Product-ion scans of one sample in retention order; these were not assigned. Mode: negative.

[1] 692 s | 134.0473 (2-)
92.0253[1], 107.0364[6], 134.0473[100]

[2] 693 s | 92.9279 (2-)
92.9280[100], 93.0345[9]

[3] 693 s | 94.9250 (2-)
76.9697[1], 79.9571[31], 94.9250[100]

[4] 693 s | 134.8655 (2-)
99.9258[2], 134.8655[100]

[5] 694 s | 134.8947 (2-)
99.9258[2], 134.8947[100]

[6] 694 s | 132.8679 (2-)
115.0036[1], 132.8680[100]

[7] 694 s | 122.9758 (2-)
64.9697[2], 79.9571[64], 94.9808[56], 122.9758[100]

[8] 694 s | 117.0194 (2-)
73.0291[100], 99.0088[9], 99.9258[4], 117.0194[32]

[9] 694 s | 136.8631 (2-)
91.6314[2], 91.6346[2], 93.0345[3], 99.9259[2], 136.8629[100]

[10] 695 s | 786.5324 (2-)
78.9588[41], 96.9695[6], 152.9960[77], 279.2330[24], 281.2486[100], 283.2643[75]

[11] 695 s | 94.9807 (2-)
76.9697[2], 79.9571[32], 94.9808[100]

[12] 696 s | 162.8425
61.9372[1], 71.9558[1], 82.1022[1], 117.0798[1], 119.0503[9], 135.0452[1], 162.8424[100]

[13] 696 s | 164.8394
93.0345[1], 121.0296[1], 164.8394[100]

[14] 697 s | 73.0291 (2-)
55.0183[1], 57.9582[1], 73.0291[100], 75.4150[1]

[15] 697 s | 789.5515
78.9588[49], 96.9696[9], 152.9960[86], 153.9993[7], 281.2487[35], 282.2520[25], 283.2643[100], 284.2677[70]

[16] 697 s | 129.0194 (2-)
59.0133[12], 85.0293[100], 85.0657[9], 111.0452[7], 129.0194[14]

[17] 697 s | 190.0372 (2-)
84.0452[18], 98.0612[22], 112.0405[8], 119.0364[6], 142.0511[65], 147.0314[60], 148.0153[8], 148.0440[92], 190.0373[100]

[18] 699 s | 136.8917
93.0345[4], 99.9259[1], 136.8919[100]

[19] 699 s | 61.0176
61.0176[100]

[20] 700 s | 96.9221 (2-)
52.3602[1], 65.6926[1], 65.7674[1], 69.0343[2], 78.9587[35], 81.9529[9], 81.9616[2], 82.7340[1], 83.6494[1], 83.9371[1], 90.4411[1], 96.9221[100], 102.4030[1], 113.5544[1]

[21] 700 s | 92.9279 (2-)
92.9279[100], 93.0345[10]

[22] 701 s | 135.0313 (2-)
92.0253[35], 135.0314[100]

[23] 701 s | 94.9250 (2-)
76.9697[2], 79.9571[28], 94.9250[100]

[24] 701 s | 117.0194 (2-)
73.0291[100], 99.0088[10], 117.0194[33]

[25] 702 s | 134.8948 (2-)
92.0253[100], 134.8948[50]

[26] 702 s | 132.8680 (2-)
63.5759[1], 115.0037[1], 132.8680[100]

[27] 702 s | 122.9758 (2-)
64.9698[2], 79.9571[66], 94.9808[57], 122.9759[100]

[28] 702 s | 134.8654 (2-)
92.0253[100], 134.8655[25]

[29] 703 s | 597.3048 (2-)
78.9587[13], 96.9695[3], 152.9960[59], 241.0120[43], 281.2486[100], 315.0488[18], 597.3051[6]

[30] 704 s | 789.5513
78.9588[48], 96.9696[9], 152.9960[80], 153.9993[5], 281.2487[31], 282.2520[25], 283.2643[100], 284.2677[69]

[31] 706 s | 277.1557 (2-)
91.0552[50], 130.0874[100], 141.1035[69], 216.1395[14], 277.1558[85]

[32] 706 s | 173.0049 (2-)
50.1873[5], 53.6164[3], 56.0614[3], 56.1341[4], 79.9295[4], 83.0498[5], 97.0658[9], 104.8533[4], 111.0816[49], 114.5538[4], 129.0548[11], 129.0922[10], 130.0038[5], 135.0314[100], 136.3535[5], 154.9475[83], 162.5022[4]

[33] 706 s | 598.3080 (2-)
78.9588[18], 96.9696[5], 152.9960[82], 153.9993[10], 241.0121[54], 242.0155[12], 281.2487[57], 282.2521[100], 315.0490[20], 316.0523[8], 598.3091[10]

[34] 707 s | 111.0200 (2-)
67.0184[2], 67.0297[1], 79.9570[1], 83.0499[1], 111.0201[100]

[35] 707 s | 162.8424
85.8889[1], 119.0503[9], 126.1660[1], 162.8423[100]

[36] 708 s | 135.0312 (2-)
92.0254[35], 135.0314[100]

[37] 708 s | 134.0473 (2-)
92.0253[11], 107.0364[7], 134.0474[100]

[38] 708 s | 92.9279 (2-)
92.9280[100], 93.0287[2], 93.0346[9]

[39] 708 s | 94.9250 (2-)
76.9697[2], 79.9571[29], 94.9251[100]

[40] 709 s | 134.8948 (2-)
92.0253[100], 134.8948[12]

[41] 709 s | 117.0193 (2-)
73.0292[100], 99.0088[10], 117.0194[34]

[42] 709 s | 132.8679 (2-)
63.5749[1], 71.0135[1], 115.0037[1], 132.8680[100]

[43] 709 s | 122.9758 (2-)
64.9698[3], 79.9571[66], 94.9808[57], 122.9759[100]

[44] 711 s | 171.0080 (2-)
127.0765[8], 127.1130[3], 134.8653[4], 135.0314[100], 136.8631[9]

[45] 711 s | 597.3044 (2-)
78.9587[12], 96.9696[4], 152.9960[58], 241.0121[44], 281.2487[100], 315.0490[17], 597.3052[7]

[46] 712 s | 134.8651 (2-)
92.0253[100], 134.8655[7]

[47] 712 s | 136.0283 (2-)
92.0253[37], 93.0225[24], 93.0287[100], 136.0286[93]

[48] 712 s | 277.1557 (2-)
91.0553[54], 130.0874[100], 141.1035[69], 216.1395[14], 277.1559[87]

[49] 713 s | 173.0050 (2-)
53.0181[4], 59.0133[7], 64.7505[3], 65.4440[3], 97.0659[8], 107.3067[3], 109.0563[3], 111.0815[37], 113.6106[4], 113.9864[3], 127.0514[4], 127.1128[4], 129.0544[6], 134.8927[4], 135.0314[100], 136.8628[4], 146.2992[4], 154.9475[92]

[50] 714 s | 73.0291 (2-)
55.0183[1], 55.6105[1], 57.5439[1], 65.8044[1], 69.4434[1], 73.0291[100], 78.4397[1]

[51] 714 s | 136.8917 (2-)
59.8495[1], 92.0254[4], 93.0286[1], 93.0345[2], 94.0321[2], 99.9259[1], 136.8919[100]

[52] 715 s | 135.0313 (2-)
92.0253[35], 135.0314[100]

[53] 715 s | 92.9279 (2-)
92.9280[100], 93.0286[2], 93.0345[10]

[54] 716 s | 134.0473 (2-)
92.0253[23], 107.0364[7], 134.0473[100]

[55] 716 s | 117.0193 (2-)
73.0291[100], 99.0088[10], 117.0194[30]

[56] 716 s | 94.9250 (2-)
76.9697[2], 79.9571[31], 94.9250[100]

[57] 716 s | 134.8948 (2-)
92.0253[100], 134.8947[16]

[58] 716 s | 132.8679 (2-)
63.5756[1], 115.0036[1], 132.8680[100]

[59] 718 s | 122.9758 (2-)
64.9698[2], 79.9571[67], 94.9808[56], 122.9759[100]

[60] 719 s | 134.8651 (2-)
92.0253[100], 134.8654[6]

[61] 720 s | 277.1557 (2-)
91.0553[48], 130.0874[100], 141.1035[65], 216.1396[12], 277.1559[75]

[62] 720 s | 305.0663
56.9866[10], 109.9885[12], 134.0472[100], 135.0443[15], 135.0507[88], 199.2116[14]

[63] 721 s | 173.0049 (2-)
59.0134[4], 91.6315[17], 91.6347[16], 96.4195[3], 106.4961[3], 111.0453[4], 111.0816[36], 112.6941[3], 129.0556[6], 129.0753[3], 135.0314[100], 136.8631[4], 154.9475[47]

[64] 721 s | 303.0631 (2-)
57.0702[13], 62.2945[10], 63.7313[10], 66.1796[12], 89.6883[10], 95.7207[10], 97.2824[12], 103.2055[11], 107.6911[12], 109.6664[11], 116.2477[13], 133.6803[12], 134.0473[100], 135.0508[73], 218.5781[12], 238.6326[14], 251.9031[14], 306.5634[13]

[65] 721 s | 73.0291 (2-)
55.0183[1], 66.1150[1], 73.0292[100]

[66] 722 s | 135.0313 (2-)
92.0254[37], 135.0314[100]

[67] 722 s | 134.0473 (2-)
92.0253[9], 107.0364[6], 134.0473[100]

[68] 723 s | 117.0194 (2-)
73.0292[100], 99.0088[9], 117.0195[32]

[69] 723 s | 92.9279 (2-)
92.9280[100], 93.0288[2], 93.0345[13]

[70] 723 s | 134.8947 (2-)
92.0253[100], 134.8948[16]

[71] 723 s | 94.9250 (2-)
76.9698[2], 79.9571[60], 94.9251[100]

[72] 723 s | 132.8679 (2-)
115.0038[1], 132.8680[100]

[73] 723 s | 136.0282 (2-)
92.0254[37], 93.0224[30], 93.0287[97], 136.0286[100]

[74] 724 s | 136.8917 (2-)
92.0254[3], 93.0287[1], 93.0346[2], 94.0256[1], 94.0321[1], 99.9260[1], 136.8919[100]

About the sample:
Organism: Mus musculus
Mass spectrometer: Thermo Exactive Plus Orbitrap
Sample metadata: material: bone marrow-derived macrophages; treatment: cystine starvation; method: HILIC, negative mode; genotype: wild type; time: 9 h; chromatography: HILIC; XBridge BEH Amide (150 x 2.1mm, 2.5um)
Project: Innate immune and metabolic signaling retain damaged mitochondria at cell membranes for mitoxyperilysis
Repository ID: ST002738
